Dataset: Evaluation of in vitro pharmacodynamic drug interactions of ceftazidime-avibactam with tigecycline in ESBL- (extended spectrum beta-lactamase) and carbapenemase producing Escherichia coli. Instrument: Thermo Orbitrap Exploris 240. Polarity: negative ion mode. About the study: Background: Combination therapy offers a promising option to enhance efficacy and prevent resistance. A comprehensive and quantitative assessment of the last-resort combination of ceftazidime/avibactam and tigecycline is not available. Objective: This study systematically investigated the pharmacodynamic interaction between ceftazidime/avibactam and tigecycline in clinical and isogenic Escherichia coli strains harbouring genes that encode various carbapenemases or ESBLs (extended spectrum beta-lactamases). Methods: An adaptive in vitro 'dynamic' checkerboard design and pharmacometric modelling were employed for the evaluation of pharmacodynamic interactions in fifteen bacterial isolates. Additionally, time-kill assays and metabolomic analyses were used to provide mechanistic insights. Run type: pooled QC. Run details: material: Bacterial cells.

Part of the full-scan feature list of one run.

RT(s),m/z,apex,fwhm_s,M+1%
486,494.956,1.9e5,8,24
486,552.894,1.7e5,4,-
486,842.829,1.6e5,4,26
486,230.923,1.6e5,7,-
486,356.941,1.6e5,6,-
486,650.872,1.3e5,4,-
486,722.805,1.3e5,6,-
486,314.885,9.6e4,7,-
486,506.888,8.4e4,8,-
486,232.921,6.9e4,6,-
487,338.929,9.9e5,7,7
487,436.906,9.6e5,7,12
487,434.948,5.5e5,9,15
487,412.957,1.3e5,11,-
487,730.837,1.2e5,5,-
487,180.088,8.5e4,10,-
487,61.018,2.0e6,4,-
487,532.925,2.9e5,9,15
487,238.994,2.7e5,12,10
487,396.980,2.2e5,9,24
487,630.901,1.5e5,7,-
487,314.980,1.3e5,18,-
487,510.934,9.9e4,10,-
487,128.960,7.4e4,8,-
487,525.858,7.1e4,6,-
488,337.974,6.9e4,9,-
489,436.946,1.4e5,8,-
489,453.897,8.5e4,9,-
490,240.970,1.1e5,44,-
490,420.933,8.6e4,11,-
490,322.956,8.0e4,6,-
491,212.115,7.0e4,5,-
492,352.213,1.3e5,9,-
493,61.018,1.8e6,4,-
493,221.031,3.9e5,6,6
493,179.038,1.4e5,8,8
493,221.155,7.4e4,9,-
493,85.030,7.2e4,10,-
494,235.974,2.5e5,49,-
494,234.976,1.4e5,49,7
494,203.023,1.8e5,51,-
495,61.988,1.4e6,5,-
495,134.047,1.0e5,41,-
496,61.018,2.0e6,8,-
496,132.947,3.8e5,6,-
497,201.026,1.3e6,22,-
497,127.001,3.0e5,11,-
497,65.015,1.3e5,44,-
498,83.025,6.0e5,4,-
498,73.030,2.9e5,3,-
499,143.992,9.0e4,17,-
499,105.989,7.3e4,36,-
500,89.024,9.0e5,15,-
500,202.026,1.6e5,41,-
500,83.025,6.0e5,2,3
501,61.018,1.8e6,4,-
502,201.026,1.4e6,6,6
502,146.966,6.2e5,3,-
502,83.025,5.8e5,3,3
502,142.975,3.2e5,14,-
504,201.026,1.4e6,25,-
504,217.003,1.2e6,41,-
504,162.940,3.9e5,7,-
505,146.966,1.1e6,4,-
506,83.025,5.1e5,4,-
506,73.030,3.2e5,8,-
507,61.018,1.8e6,4,-
507,134.866,1.9e5,10,-
507,112.986,1.9e5,44,-
508,61.018,1.8e6,3,-
509,60.017,2.2e6,3,2
509,117.019,4.2e5,6,-
509,155.002,2.2e5,27,-
510,83.025,5.0e5,7,-
510,180.924,9.3e4,19,-
510,61.018,1.8e6,3,-
510,146.966,1.3e6,13,-
511,218.006,7.4e4,49,-
512,132.868,3.7e5,3,-
512,60.017,2.3e6,3,-
514,61.018,1.8e6,4,-
514,89.024,7.1e5,6,-
514,179.038,8.0e4,4,-
514,250.982,8.3e4,21,-
516,117.019,3.6e5,18,-
516,73.030,3.3e5,9,-
516,61.018,1.9e6,2,-
517,136.863,1.1e5,22,-
517,60.017,2.2e6,3,-
517,61.018,1.8e6,4,-
518,121.030,8.0e4,48,-
519,168.836,4.2e5,5,-
519,134.866,1.5e5,19,-
519,136.863,1.2e5,3,-
519,86.000,1.0e5,36,-
521,134.865,2.8e5,19,-
521,162.839,1.2e5,2,-
521,160.842,1.1e5,4,-
521,123.902,1.6e5,33,-
522,61.018,1.9e6,9,-
522,132.868,5.5e5,15,-
522,83.025,4.4e5,6,-
522,136.863,1.3e5,3,-
523,61.018,1.7e6,3,-
523,134.895,3.1e5,3,-
523,179.038,9.9e4,7,-
524,172.830,4.9e5,9,8
524,208.935,1.1e5,16,-
524,170.833,1.1e6,9,-
524,168.836,6.3e5,6,-
524,134.895,4.3e5,3,-
524,155.002,2.7e5,15,-
524,172.832,1.2e5,8,-
524,136.892,1.1e5,7,-
524,136.863,1.0e5,3,-
524,116.929,1.0e5,13,-
524,194.906,8.4e4,9,-
525,159.078,3.9e5,3,-
526,119.947,2.1e5,21,-
527,143.991,2.9e5,2,-
527,158.939,2.7e5,11,-
527,265.075,2.1e6,2,7
527,221.031,1.8e6,2,-
527,159.078,6.0e5,3,-
527,85.030,3.3e5,2,-
527,244.055,1.2e5,2,-
527,258.182,1.1e5,5,-
527,238.994,7.3e4,2,-
528,320.997,5.6e5,3,-
528,241.081,2.8e5,4,-
528,299.006,1.8e5,12,-
528,352.213,1.2e5,2,-
528,470.987,9.4e4,2,-
529,143.991,1.0e6,4,-
529,403.000,9.7e5,4,-
529,485.003,8.5e5,5,-
529,567.006,6.4e5,24,-
529,179.038,3.9e5,4,-
529,118.970,9.6e5,8,-
529,305.009,7.0e5,9,-
529,649.009,4.6e5,4,-
529,282.976,4.0e5,11,-
529,358.995,3.5e5,12,-
529,472.004,2.4e5,4,-
530,209.004,2.3e6,15,-
530,280.979,1.1e6,9,-
530,364.979,6.6e5,10,-
530,283.029,4.7e5,39,-
530,768.020,3.5e5,3,-
530,610.987,3.0e5,10,-
530,867.020,2.4e5,14,-
531,362.982,2.3e6,9,-
531,140.994,1.5e6,5,-
531,444.985,1.4e6,11,24
531,526.988,1.2e6,8,-
531,608.990,7.3e5,6,-
531,141.011,7.0e5,10,-
531,304.949,5.6e5,5,-
531,447.035,5.4e5,11,-
531,790.032,5.3e5,7,-
531,386.920,5.3e5,9,-
531,365.032,5.2e5,6,-
531,690.993,4.4e5,11,-
531,96.757,4.2e5,2,-
531,528.984,3.8e5,6,-
531,457.018,3.5e5,9,-
531,143.024,3.1e5,9,-
531,141.005,2.6e5,16,-
531,141.030,2.5e5,4,-
531,137.759,2.1e5,7,-
531,551.042,1.9e6,4,-
531,141.013,1.4e6,6,-
531,879.545,1.3e6,9,-
531,797.542,1.1e6,9,-
531,551.004,6.9e5,11,-
531,831.034,5.7e5,10,54
531,305.007,5.6e5,4,-
531,387.005,5.5e5,11,-
531,305.095,5.2e5,14,-
531,223.013,4.9e5,11,-
531,76.256,4.0e5,4,-
531,749.031,2.7e5,8,-
531,772.995,2.5e5,6,-
531,223.065,2.3e5,14,-
532,783.025,8.4e5,12,-
532,872.035,5.9e5,7,-
532,865.028,5.3e5,7,-
532,198.976,2.4e5,9,-
532,756.039,1.5e6,7,51
532,79.450,6.0e5,10,-
532,446.982,4.1e5,12,-
532,440.998,2.6e5,16,-
532,527.991,2.5e5,4,-
533,456.017,1.2e6,12,-
533,757.042,3.2e5,4,-
534,70.338,1.6e6,10,-
534,620.022,8.3e5,13,-
534,96.758,4.9e5,7,-
534,715.538,2.2e5,5,-
534,127.003,2.0e5,7,-
